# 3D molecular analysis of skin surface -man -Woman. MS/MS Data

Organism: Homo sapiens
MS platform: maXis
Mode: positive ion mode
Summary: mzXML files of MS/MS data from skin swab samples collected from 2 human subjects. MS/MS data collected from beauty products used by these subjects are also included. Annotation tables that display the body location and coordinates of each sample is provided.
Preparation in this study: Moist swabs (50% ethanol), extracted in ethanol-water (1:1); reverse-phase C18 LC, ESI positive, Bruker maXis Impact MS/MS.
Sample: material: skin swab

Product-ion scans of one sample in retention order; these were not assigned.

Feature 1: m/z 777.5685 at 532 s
158.9626	13
162.9362	14
203.1256	12
399.6562	14
442.8744	13
680.6434	14
706.0497	14
745.5103	17
774.8843	14
777.5715	100

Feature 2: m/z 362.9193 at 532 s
226.9536	100
267.2643	48
276.1351	56
321.0186	48
343.0258	54
347.1816	46
351.0492	52
361.1673	62
361.1938	49
361.3082	57

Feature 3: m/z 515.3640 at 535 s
128.9497	33
153.0924	36
233.1111	33
237.0660	31
308.8091	31
378.8804	33
402.8417	32
511.8228	42
513.3414	35
515.3575	100

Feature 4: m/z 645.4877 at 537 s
158.0171	16
158.9693	16
226.9521	18
337.1016	15
362.9280	15
483.4013	15
595.9064	14
601.4580	15
643.4609	18
645.4883	100

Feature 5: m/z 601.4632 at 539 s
161.0235	39
184.9133	36
233.8649	35
263.1218	45
263.1605	38
294.9409	58
313.1820	45
335.0508	33
599.5118	36
601.4612	100

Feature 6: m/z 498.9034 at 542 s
90.9762	24
199.2106	32
226.9508	100
294.9398	25
294.9505	23
295.3299	27
324.8139	23
365.2113	37
430.9190	37
469.1343	31

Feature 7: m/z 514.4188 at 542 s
281.2357	78
366.1171	69
375.9198	74
379.1334	70
379.9089	85
445.8708	69
447.8974	100
511.3059	98
511.4050	72
512.8148	80

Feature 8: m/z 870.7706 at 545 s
158.9633	46
226.9505	100
270.9637	38
498.9371	47
530.9003	43
532.3459	41
561.3490	40
790.4921	44
867.8185	40
869.2497	41

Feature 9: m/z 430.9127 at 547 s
158.9569	11
217.0785	15
225.1549	11
226.8694	10
226.9496	100
227.9680	14
267.9256	13
311.2978	16
365.1237	10
428.3817	11

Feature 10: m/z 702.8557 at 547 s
158.9666	18
226.9507	100
228.9547	14
294.9343	26
418.9960	14
430.9138	37
566.8834	51
655.1685	16
699.4940	21
699.6708	21

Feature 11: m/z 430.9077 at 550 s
182.9355	18
222.1132	17
226.9516	100
227.9654	15
254.7637	16
271.8922	15
294.9354	16
366.1211	16
429.3071	20
429.3423	24

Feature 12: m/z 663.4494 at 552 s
158.9596	54
252.8803	100
307.1189	62
424.4770	63
430.9055	73
477.3736	60
607.3868	52
612.6054	56
653.9207	54
661.4471	89
